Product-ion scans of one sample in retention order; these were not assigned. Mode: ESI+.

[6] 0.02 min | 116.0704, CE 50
- Intense, above 33% of base peak: 70.0650
- Moderate, 8-33%: 116.0705

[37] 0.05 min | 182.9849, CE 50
- Intense, above 33% of base peak: 56.9421 70.0649 72.0808 97.9686 113.9637

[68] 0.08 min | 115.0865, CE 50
- Intense, above 33% of base peak: 70.0650
- Moderate, 8-33%: 115.0868
- Faint, below 8%: 69.8794 80.9961 97.0760

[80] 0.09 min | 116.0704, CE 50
- Intense, above 33% of base peak: 70.0650
- Moderate, 8-33%: 116.0705

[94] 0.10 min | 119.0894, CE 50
- Intense, above 33% of base peak: 56.0495 56.0574 73.0841 74.0599
- Moderate, 8-33%: 40.9762 65.8921 72.0808

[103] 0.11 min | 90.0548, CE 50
- Intense, above 33% of base peak: 44.0494
- Faint, below 8%: 90.0547

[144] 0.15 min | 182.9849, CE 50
- Intense, above 33% of base peak: 41.9874 56.9423 70.0651 72.0807 84.0443 97.9685 99.0553 113.9638 120.0623
- Moderate, 8-33%: 44.9729

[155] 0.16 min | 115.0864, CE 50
- Intense, above 33% of base peak: 70.0650
- Moderate, 8-33%: 115.0865
- Faint, below 8%: 97.0759 100.9366

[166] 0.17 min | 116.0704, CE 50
- Intense, above 33% of base peak: 70.0650
- Moderate, 8-33%: 116.0704

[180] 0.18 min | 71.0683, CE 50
- Intense, above 33% of base peak: 71.0682
- Faint, below 8%: 47.5366

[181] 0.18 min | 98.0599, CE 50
- Intense, above 33% of base peak: 70.0650 98.0599

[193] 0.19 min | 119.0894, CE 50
- Intense, above 33% of base peak: 72.0805 73.0842
- Moderate, 8-33%: 62.9802 65.0071

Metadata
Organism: Escherichia coli
MS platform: Thermo Orbitrap Exploris 240
This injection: material: culture supernatant; strain: clinical isolate; time: 0 h; dose: 4x MIC
Dataset: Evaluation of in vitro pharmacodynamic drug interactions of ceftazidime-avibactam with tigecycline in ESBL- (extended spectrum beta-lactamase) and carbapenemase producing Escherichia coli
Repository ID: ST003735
